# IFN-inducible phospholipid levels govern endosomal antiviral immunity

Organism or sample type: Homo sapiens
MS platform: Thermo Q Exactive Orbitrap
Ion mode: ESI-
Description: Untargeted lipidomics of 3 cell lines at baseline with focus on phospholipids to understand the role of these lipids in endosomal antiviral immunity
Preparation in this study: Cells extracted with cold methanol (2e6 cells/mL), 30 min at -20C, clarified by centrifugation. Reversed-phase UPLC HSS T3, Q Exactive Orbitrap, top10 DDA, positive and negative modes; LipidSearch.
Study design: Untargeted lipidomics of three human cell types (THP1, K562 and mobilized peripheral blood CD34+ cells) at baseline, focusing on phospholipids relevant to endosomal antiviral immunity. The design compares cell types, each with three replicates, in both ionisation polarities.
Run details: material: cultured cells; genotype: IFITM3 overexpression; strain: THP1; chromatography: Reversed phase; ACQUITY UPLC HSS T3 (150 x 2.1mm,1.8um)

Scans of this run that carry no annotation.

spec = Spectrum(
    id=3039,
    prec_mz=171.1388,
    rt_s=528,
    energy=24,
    mz_array=[56.046, 59.012, 66.986, 89.023, 103.142, 121.838, 125.096, 125.891, 127.112, 153.091, 154.947, 168.989, 171.138],
    intensity_array=[6, 8, 6, 12, 7, 6, 9, 7, 24, 8, 12, 9, 100]
)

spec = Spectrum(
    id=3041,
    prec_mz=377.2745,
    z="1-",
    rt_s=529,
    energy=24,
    mz_array=[55.008, 69.980, 92.075, 99.055],
    intensity_array=[64, 73, 100, 76]
)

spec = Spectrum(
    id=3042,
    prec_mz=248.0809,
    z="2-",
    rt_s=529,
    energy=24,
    mz_array=[51.858, 59.559, 61.987, 66.174, 68.055, 99.493, 101.251, 127.445, 147.013, 149.558, 215.336, 248.080, 373.616, 477.714],
    intensity_array=[11, 11, 14, 12, 12, 13, 13, 14, 14, 13, 16, 100, 14, 15]
)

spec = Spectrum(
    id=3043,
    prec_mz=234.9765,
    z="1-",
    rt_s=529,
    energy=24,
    mz_array=[59.013, 191.983, 207.953, 233.155],
    intensity_array=[100, 6, 4, 5]
)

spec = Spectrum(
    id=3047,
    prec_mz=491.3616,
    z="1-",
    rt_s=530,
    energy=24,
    mz_array=[54.321, 67.216, 85.012, 89.643, 95.202, 126.860, 207.751],
    intensity_array=[82, 74, 88, 85, 85, 94, 100]
)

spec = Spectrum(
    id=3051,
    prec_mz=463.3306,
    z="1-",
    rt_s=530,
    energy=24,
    mz_array=[59.010, 59.012, 61.987, 73.071, 92.075, 97.856, 186.831, 208.942, 325.882, 365.856, 371.985, 459.976],
    intensity_array=[11, 78, 100, 14, 12, 12, 13, 16, 14, 14, 13, 17]
)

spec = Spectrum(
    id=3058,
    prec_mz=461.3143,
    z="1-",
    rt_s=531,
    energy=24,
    mz_array=[59.013, 204.092, 206.945, 255.233, 459.327],
    intensity_array=[100, 17, 20, 23, 20]
)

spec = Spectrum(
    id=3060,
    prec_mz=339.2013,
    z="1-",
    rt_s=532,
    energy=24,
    mz_array=[61.987, 73.995, 92.076, 93.905, 117.034, 147.824, 214.028, 339.201],
    intensity_array=[2, 1, 1, 1, 1, 1, 2, 100]
)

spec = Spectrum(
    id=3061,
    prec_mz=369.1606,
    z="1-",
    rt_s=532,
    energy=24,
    mz_array=[53.897, 63.085, 110.024, 122.082, 293.977],
    intensity_array=[52, 58, 55, 69, 100]
)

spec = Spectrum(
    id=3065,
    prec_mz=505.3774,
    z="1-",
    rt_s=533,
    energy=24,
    mz_array=[59.012, 62.949, 103.946, 112.065, 242.990, 326.805],
    intensity_array=[100, 9, 10, 11, 11, 13]
)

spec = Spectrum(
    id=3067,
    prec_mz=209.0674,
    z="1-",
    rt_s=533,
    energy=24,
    mz_array=[61.987, 76.969, 93.994, 191.057, 209.066],
    intensity_array=[36, 24, 18, 35, 100]
)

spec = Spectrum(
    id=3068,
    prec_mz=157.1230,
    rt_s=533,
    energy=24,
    mz_array=[57.974, 59.012, 98.938, 100.932, 113.925, 115.920, 157.123],
    intensity_array=[5, 6, 5, 31, 24, 100, 50]
)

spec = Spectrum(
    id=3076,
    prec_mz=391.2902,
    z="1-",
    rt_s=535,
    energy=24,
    mz_array=[59.013],
    intensity_array=[100]
)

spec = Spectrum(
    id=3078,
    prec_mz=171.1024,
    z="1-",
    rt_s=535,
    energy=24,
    mz_array=[55.974, 59.012, 61.987, 111.055, 127.076, 127.112, 171.102],
    intensity_array=[7, 14, 11, 9, 10, 34, 100]
)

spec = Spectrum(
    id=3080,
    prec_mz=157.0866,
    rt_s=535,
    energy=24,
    mz_array=[57.974, 59.012, 98.938, 100.932, 113.096, 113.925, 115.920, 157.086],
    intensity_array=[7, 6, 7, 26, 6, 23, 100, 16]
)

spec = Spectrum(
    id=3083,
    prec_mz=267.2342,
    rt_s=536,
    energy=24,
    mz_array=[72.903, 77.910, 119.870, 191.184, 232.882, 267.233],
    intensity_array=[7, 7, 8, 8, 8, 100]
)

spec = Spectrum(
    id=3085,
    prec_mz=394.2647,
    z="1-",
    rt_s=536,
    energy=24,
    mz_array=[53.907, 54.083, 59.013, 60.016, 61.987, 92.073, 93.130, 115.928, 176.164, 311.170, 325.187, 384.417],
    intensity_array=[5, 5, 100, 8, 32, 8, 7, 6, 7, 18, 11, 8]
)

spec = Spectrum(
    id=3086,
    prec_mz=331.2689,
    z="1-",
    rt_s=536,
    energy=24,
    mz_array=[50.156, 79.373, 80.561, 91.612, 95.359, 95.681, 98.292, 176.871, 322.915, 331.267],
    intensity_array=[18, 16, 16, 19, 17, 18, 18, 19, 23, 100]
)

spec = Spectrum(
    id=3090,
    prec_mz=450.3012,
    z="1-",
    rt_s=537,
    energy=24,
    mz_array=[196.038, 208.252, 231.954, 294.119, 450.300],
    intensity_array=[37, 13, 13, 13, 100]
)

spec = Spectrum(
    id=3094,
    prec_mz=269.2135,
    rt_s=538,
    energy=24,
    mz_array=[59.013, 65.948, 187.010, 210.968, 267.233, 269.213],
    intensity_array=[87, 12, 14, 13, 34, 100]
)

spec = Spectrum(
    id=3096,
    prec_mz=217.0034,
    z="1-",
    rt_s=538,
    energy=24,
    mz_array=[59.013, 61.987, 92.075, 106.982, 116.928, 118.997, 171.885, 174.992, 199.850, 215.010, 217.003],
    intensity_array=[100, 44, 20, 12, 14, 14, 38, 43, 13, 29, 37]
)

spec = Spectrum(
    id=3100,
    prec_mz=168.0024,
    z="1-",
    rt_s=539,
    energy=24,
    mz_array=[59.057, 61.987, 83.024, 92.076, 109.914, 125.097],
    intensity_array=[10, 59, 100, 14, 10, 12]
)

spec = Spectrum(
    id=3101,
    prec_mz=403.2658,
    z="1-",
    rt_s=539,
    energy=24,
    mz_array=[59.025, 61.987, 107.868, 110.958, 201.849, 403.265],
    intensity_array=[9, 13, 12, 10, 14, 100]
)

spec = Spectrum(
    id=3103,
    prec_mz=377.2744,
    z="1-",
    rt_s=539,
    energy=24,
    mz_array=[56.029, 61.987, 126.003, 163.026, 168.844],
    intensity_array=[79, 89, 80, 93, 100]
)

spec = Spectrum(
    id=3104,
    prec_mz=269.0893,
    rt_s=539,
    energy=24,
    mz_array=[59.013, 63.982, 77.028, 92.075, 208.949, 267.233],
    intensity_array=[100, 13, 11, 18, 15, 42]
)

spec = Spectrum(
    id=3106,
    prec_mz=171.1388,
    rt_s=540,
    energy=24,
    mz_array=[59.013, 61.987, 63.937, 89.023, 125.891, 127.112, 153.091, 154.947, 168.835, 168.990, 169.123, 171.139],
    intensity_array=[9, 12, 7, 12, 11, 30, 12, 14, 11, 12, 11, 100]
)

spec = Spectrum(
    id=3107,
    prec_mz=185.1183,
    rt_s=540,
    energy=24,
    mz_array=[61.987, 63.988, 115.919, 116.927, 141.091, 185.118],
    intensity_array=[43, 22, 87, 33, 43, 100]
)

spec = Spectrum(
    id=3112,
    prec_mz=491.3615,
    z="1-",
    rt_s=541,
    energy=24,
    mz_array=[52.270, 55.553, 59.444, 65.522, 74.827, 78.298, 168.801, 280.157],
    intensity_array=[74, 70, 75, 75, 82, 78, 90, 100]
)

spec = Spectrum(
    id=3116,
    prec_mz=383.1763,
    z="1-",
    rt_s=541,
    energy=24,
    mz_array=[59.012, 105.131, 297.155, 301.293, 323.155, 331.151, 369.236],
    intensity_array=[100, 16, 27, 14, 24, 14, 15]
)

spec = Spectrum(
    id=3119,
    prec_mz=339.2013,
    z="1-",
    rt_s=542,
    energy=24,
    mz_array=[61.987, 62.984, 79.971, 205.827, 213.775, 339.201],
    intensity_array=[1, 1, 1, 1, 1, 100]
)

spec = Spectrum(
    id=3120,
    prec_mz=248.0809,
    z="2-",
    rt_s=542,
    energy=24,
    mz_array=[55.622, 56.943, 61.987, 68.404, 77.334, 86.350, 107.891, 196.362, 248.081, 325.482, 489.986],
    intensity_array=[22, 21, 30, 20, 22, 22, 23, 23, 100, 26, 32]
)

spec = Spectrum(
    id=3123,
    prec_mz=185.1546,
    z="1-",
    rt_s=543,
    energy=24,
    mz_array=[59.012, 59.895, 61.987, 85.941, 92.074, 115.920, 185.154],
    intensity_array=[18, 8, 18, 9, 15, 34, 100]
)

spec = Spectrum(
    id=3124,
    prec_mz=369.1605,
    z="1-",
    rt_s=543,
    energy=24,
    mz_array=[52.953, 61.987, 68.959, 91.950, 92.075, 103.037, 149.054, 268.152, 288.069, 300.289],
    intensity_array=[53, 55, 50, 52, 100, 57, 59, 55, 68, 74]
)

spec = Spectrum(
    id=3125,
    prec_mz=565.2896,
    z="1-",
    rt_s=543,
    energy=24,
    mz_array=[61.987, 92.073, 118.130, 243.829, 283.264, 284.269, 347.273, 544.721],
    intensity_array=[29, 50, 39, 40, 100, 36, 34, 35]
)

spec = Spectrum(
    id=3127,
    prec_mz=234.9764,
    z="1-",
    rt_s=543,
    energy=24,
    mz_array=[59.013, 61.987, 171.894, 191.984, 207.952],
    intensity_array=[100, 5, 4, 7, 5]
)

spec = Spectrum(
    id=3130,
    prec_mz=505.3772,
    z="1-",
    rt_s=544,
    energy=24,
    mz_array=[59.012, 65.096, 230.770, 308.383],
    intensity_array=[100, 10, 12, 11]
)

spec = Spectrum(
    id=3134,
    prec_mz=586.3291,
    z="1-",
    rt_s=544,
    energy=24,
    mz_array=[61.987, 84.031, 185.015, 218.773, 255.233, 350.015],
    intensity_array=[82, 9, 12, 12, 100, 11]
)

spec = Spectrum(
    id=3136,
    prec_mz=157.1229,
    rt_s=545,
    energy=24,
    mz_array=[59.012, 98.938, 100.932, 113.925, 115.920, 116.928, 157.123],
    intensity_array=[8, 7, 34, 25, 100, 5, 44]
)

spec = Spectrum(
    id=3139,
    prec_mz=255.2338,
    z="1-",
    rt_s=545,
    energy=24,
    mz_array=[255.177, 255.189, 255.233, 255.278, 255.288],
    intensity_array=[1, 1, 100, 1, 1]
)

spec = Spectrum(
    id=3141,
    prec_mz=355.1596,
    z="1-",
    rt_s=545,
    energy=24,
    mz_array=[61.987, 92.074, 99.925, 100.933, 115.919, 116.019, 116.927, 162.959, 255.234, 259.957, 273.887, 312.159, 337.723, 355.159],
    intensity_array=[8, 10, 14, 5, 12, 5, 50, 5, 7, 5, 6, 6, 6, 100]
)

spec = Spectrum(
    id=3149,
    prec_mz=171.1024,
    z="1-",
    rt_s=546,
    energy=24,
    mz_array=[50.018, 61.987, 83.024, 89.023, 92.071, 92.076, 125.891, 127.112, 134.864, 156.142, 168.989, 171.102],
    intensity_array=[8, 11, 10, 15, 9, 9, 16, 26, 11, 8, 11, 100]
)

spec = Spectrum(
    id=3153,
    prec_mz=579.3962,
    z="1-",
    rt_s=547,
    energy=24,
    mz_array=[61.987, 137.889, 248.271, 255.234, 256.237, 543.430],
    intensity_array=[20, 5, 6, 100, 14, 7]
)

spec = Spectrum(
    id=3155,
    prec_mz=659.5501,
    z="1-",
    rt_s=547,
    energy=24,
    mz_array=[61.987, 212.083, 255.233, 256.236, 269.035, 535.241],
    intensity_array=[22, 7, 100, 9, 19, 8]
)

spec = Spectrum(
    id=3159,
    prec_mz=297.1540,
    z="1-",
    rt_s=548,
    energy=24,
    mz_array=[92.074, 297.154],
    intensity_array=[2, 100]
)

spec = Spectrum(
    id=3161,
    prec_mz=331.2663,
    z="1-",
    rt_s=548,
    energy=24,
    mz_array=[77.040, 92.073, 201.010, 309.894, 331.266],
    intensity_array=[5, 15, 6, 8, 100]
)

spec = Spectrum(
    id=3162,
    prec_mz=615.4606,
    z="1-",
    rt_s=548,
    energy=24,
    mz_array=[61.987, 66.936, 92.073, 167.083, 255.234, 256.236, 337.238, 533.455, 534.459],
    intensity_array=[13, 13, 18, 13, 100, 27, 90, 44, 30]
)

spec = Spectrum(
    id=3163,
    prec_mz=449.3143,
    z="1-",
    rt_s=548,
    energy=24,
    mz_array=[71.042, 92.076, 201.951, 289.884, 305.080, 307.864, 310.752],
    intensity_array=[51, 100, 67, 59, 54, 55, 57]
)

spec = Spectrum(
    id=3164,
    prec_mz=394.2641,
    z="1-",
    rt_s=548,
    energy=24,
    mz_array=[59.013, 60.016, 61.987, 92.076, 116.927, 255.234, 311.169, 313.195, 325.184],
    intensity_array=[100, 6, 46, 12, 12, 18, 13, 8, 9]
)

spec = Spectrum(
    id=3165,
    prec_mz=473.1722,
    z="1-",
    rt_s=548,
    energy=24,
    mz_array=[61.987, 68.948, 77.038, 92.075, 200.813, 280.324, 341.074, 383.122],
    intensity_array=[100, 22, 27, 55, 26, 28, 91, 32]
)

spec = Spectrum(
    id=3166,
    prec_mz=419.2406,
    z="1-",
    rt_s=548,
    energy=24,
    mz_array=[59.012, 61.987, 92.076, 99.859, 141.016, 199.798, 255.234, 337.236, 372.243, 375.193],
    intensity_array=[51, 22, 30, 22, 38, 26, 100, 61, 25, 31]
)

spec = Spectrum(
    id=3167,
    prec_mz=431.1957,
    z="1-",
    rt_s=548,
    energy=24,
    mz_array=[59.012, 78.991, 83.029, 92.075, 118.012, 255.234, 264.252, 431.193],
    intensity_array=[37, 17, 16, 23, 20, 100, 19, 39]
)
